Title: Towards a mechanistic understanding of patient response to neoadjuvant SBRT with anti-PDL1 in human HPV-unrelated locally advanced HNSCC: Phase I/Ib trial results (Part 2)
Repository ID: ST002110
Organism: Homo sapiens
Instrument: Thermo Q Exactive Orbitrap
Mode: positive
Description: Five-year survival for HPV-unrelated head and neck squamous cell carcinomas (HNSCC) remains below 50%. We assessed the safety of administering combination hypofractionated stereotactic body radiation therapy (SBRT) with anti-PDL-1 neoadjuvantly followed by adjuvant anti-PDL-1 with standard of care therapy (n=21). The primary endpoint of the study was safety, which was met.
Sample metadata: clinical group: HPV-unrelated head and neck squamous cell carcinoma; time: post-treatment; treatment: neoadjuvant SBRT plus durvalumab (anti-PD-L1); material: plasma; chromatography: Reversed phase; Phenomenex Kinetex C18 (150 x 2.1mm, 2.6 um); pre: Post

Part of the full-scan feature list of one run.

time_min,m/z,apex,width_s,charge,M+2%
0.69,215.016,1.9e6,2,-,-
0.69,186.112,1.8e6,2,1,-
0.69,133.032,1.8e6,1,-,-
0.69,232.154,1.7e6,1,-,-
0.69,123.044,1.4e6,1,-,-
0.69,263.123,1.1e6,2,1,-
0.69,147.044,1.0e6,1,-,-
0.69,241.154,9.0e5,1,-,-
0.69,163.053,8.1e5,2,-,-
0.69,119.049,6.6e5,1,-,-
0.69,194.117,6.1e5,1,1,-
0.69,202.118,6.0e5,2,-,-
0.69,203.139,5.5e5,2,-,-
0.69,153.066,5.4e5,2,-,-
0.69,426.211,5.3e5,2,-,-
0.69,104.053,5.1e5,1,-,-
0.69,152.071,5.0e5,2,-,-
0.69,268.154,5.0e5,2,-,-
0.69,192.069,4.6e5,1,-,-
0.69,153.139,4.6e5,1,-,-
0.69,189.123,4.4e5,2,-,-
0.69,354.011,4.4e5,2,-,-
0.69,119.016,4.1e5,1,-,-
0.69,337.061,1.2e7,4,1,-
0.69,188.070,5.5e6,2,1,-
0.69,98.984,1.3e6,6,-,-
0.69,354.039,5.4e5,3,-,-
0.69,227.079,5.0e5,2,-,-
0.69,236.998,4.4e5,1,-,-
0.70,172.133,5.1e6,3,1,-
0.70,205.097,4.7e6,2,1,-
0.70,167.013,5.5e5,8,-,-
0.70,154.123,5.4e5,3,-,-
0.70,367.991,1.2e6,3,1,-
0.70,170.096,8.9e5,73,1,-
0.70,111.519,6.3e5,1,-,-
0.70,142.948,4.1e5,3,-,-
0.71,198.097,1.9e6,3,-,-
0.71,371.997,7.0e5,3,-,-
0.71,403.967,4.4e5,5,-,-
0.72,83.060,2.0e7,8,-,-
0.72,84.081,1.7e7,10,1,-
0.72,212.143,5.8e5,49,-,-
0.73,608.174,4.1e5,5,1,-
0.75,381.986,2.6e6,6,1,32
0.75,146.027,1.2e6,4,-,-
0.76,660.081,4.7e5,8,1,-
0.76,370.999,4.5e5,8,-,-
0.77,74.060,6.5e6,9,1,-
0.77,585.188,1.7e6,7,1,7
0.77,84.064,8.8e5,8,-,-
0.77,247.092,1.6e6,10,1,-
0.77,102.034,7.8e5,8,-,-
0.78,187.071,8.7e5,15,-,-
0.78,189.087,4.4e6,17,1,-
0.79,90.526,5.5e5,6,-,-
0.79,143.081,4.8e5,14,-,-
0.80,317.056,1.1e6,8,-,-
0.80,351.012,8.2e5,18,-,-
0.80,638.099,1.3e6,14,1,-
0.80,88.076,8.4e5,7,1,-
0.80,76.076,5.2e5,7,-,-
0.81,641.108,7.3e5,8,-,-
0.81,930.190,5.7e5,6,-,-
0.82,642.106,1.0e6,12,1,-
0.85,204.123,1.3e6,3,1,-
0.85,169.036,6.0e5,2,1,-
0.86,131.081,5.0e5,18,1,-
0.87,150.058,9.0e5,2,-,-
0.87,137.046,4.3e5,2,-,-
0.88,182.081,2.5e6,3,1,-
0.88,165.055,5.9e5,2,1,-
0.88,136.076,1.0e6,6,1,-
0.89,346.009,7.4e6,34,-,-
0.89,350.015,4.5e6,19,-,-
0.89,349.017,2.7e6,18,-,-
0.89,149.023,1.1e6,64,-,-
0.89,279.159,9.8e5,64,1,-
0.89,342.015,7.0e5,19,1,69
0.97,132.102,1.1e7,12,1,-
0.99,86.096,3.0e6,12,-,-
0.99,347.012,7.1e5,33,-,-
1.03,82.065,1.2e6,24,-,-
1.06,102.091,1.9e6,25,-,-
1.09,218.138,4.6e5,4,1,-
1.10,371.020,1.2e6,39,1,-
1.14,80.049,3.0e6,24,-,-
1.25,85.076,5.6e5,54,-,-
1.25,337.014,4.5e5,55,-,-
1.36,99.512,2.1e6,55,-,-
1.41,100.510,8.8e5,53,-,-
1.41,131.534,7.8e5,6,-,-
1.41,134.972,5.2e5,47,-,-
1.42,98.512,1.1e6,38,-,-
1.46,144.957,1.3e6,46,-,-
1.46,175.955,1.1e6,47,-,-
1.46,113.964,1.1e6,38,-,-
1.46,162.967,9.5e5,40,-,-
1.46,143.040,6.8e5,42,-,-
1.46,139.982,6.7e5,21,-,-
1.46,141.959,6.7e5,34,-,-
1.46,158.961,5.9e5,30,-,-
1.46,200.972,5.5e5,53,-,-
1.46,158.003,5.5e5,52,-,-
1.46,172.956,4.3e5,25,-,-
1.47,102.091,1.7e6,17,1,-
1.47,126.972,7.1e5,48,-,-
1.47,79.021,4.9e5,57,-,-
1.54,166.086,3.9e6,14,1,-
1.54,120.081,2.0e6,14,1,-
1.69,102.128,1.2e6,2,1,-
1.69,194.117,5.8e5,2,-,-
1.70,140.996,4.5e5,61,-,-
1.70,199.988,4.3e5,29,-,-
1.70,128.951,4.1e5,12,-,-
1.71,153.139,5.5e5,2,-,-
1.72,144.982,6.3e7,1,1,45
1.72,121.966,3.5e6,1,-,-
1.72,103.955,2.6e6,1,-,-
1.72,232.154,1.6e6,1,1,-
1.72,116.962,1.6e6,48,-,-
1.72,123.964,1.5e6,1,-,-
1.72,105.954,1.1e6,1,-,-
1.72,115.964,1.0e6,53,-,-
1.72,189.980,9.0e5,1,-,-
1.72,426.212,5.5e5,1,-,-
1.72,117.959,4.1e5,53,-,-
1.73,185.128,4.4e6,1,1,-
1.73,100.011,3.6e6,57,-,-
1.73,163.133,1.4e6,61,-,-
1.73,195.993,8.0e5,47,-,-
1.73,308.019,7.7e5,2,-,-
1.73,227.079,7.2e5,1,-,-
1.73,130.065,5.3e5,2,-,-
1.73,239.149,4.9e5,1,-,-
1.73,126.091,4.7e5,1,-,-
1.73,150.128,4.4e5,2,-,-
1.73,219.043,4.2e5,2,-,-
1.73,188.070,5.1e7,1,1,-
1.73,172.133,4.6e7,1,1,-
1.73,205.097,4.5e7,1,1,-
1.73,154.123,6.0e6,1,1,-
1.73,146.060,2.3e6,1,1,-
1.73,268.154,1.6e6,1,-,-
1.73,159.092,1.4e6,1,1,-
1.73,144.081,1.2e6,1,-,-
1.73,181.072,9.0e5,1,-,-
1.73,132.081,7.1e5,1,-,-
1.73,118.065,6.1e5,1,-,-
1.73,261.144,5.1e5,1,-,-
1.73,307.022,4.9e5,1,-,-
1.73,137.096,4.8e5,1,-,-
1.73,170.060,4.4e5,1,-,-
1.74,179.118,1.1e6,1,-,-
1.74,122.096,5.0e5,1,-,-
1.74,152.071,9.7e6,2,1,-
1.74,185.983,6.6e6,39,1,-
1.74,80.049,4.4e6,17,1,-
1.74,140.986,4.0e6,21,1,5
1.74,184.985,3.5e6,47,-,-
1.74,246.170,2.9e6,1,-,-
1.74,141.983,2.5e6,21,1,11
1.74,182.985,1.8e6,30,-,-
1.74,186.981,1.3e6,49,-,-
1.74,250.180,1.0e6,1,-,-
1.74,167.998,9.8e5,14,-,-
1.74,141.994,9.5e5,5,-,-
1.74,174.957,8.3e5,53,-,-
1.74,227.175,6.1e5,2,-,-
1.74,344.228,6.1e5,1,-,-
1.74,100.076,5.1e5,24,-,-
1.74,247.144,4.8e5,1,-,-
1.75,207.149,1.5e6,1,-,-
1.75,388.253,9.0e5,1,-,-
1.75,432.280,6.1e5,1,-,-
1.75,280.154,4.1e5,1,-,-
1.75,79.042,5.1e5,12,-,-
1.75,721.343,4.8e5,2,-,-
1.75,824.322,4.7e5,1,-,-
1.76,82.065,2.3e6,8,-,-
1.76,340.259,4.2e5,2,-,-
1.77,264.195,4.6e6,2,1,-
1.77,265.118,2.8e6,2,1,-
1.77,195.088,1.6e6,2,1,-
1.77,304.211,6.7e5,1,-,-
1.77,260.185,6.2e5,1,-,-
1.78,114.091,5.6e5,5,-,-
1.78,84.081,4.9e7,8,1,-
1.79,286.201,3.1e6,2,1,-
1.79,218.211,1.4e6,2,1,-
1.80,308.050,6.7e6,2,1,33
1.81,288.216,5.2e6,2,1,-
1.81,310.201,1.7e6,2,1,-
1.81,135.084,1.4e6,3,1,-
1.81,332.243,9.4e5,1,1,-
1.81,84.057,5.3e5,3,-,-
1.81,183.020,4.2e5,7,-,-
1.83,312.216,4.4e5,2,-,-
1.84,139.988,6.5e6,21,1,-
1.84,157.988,4.6e6,13,1,1
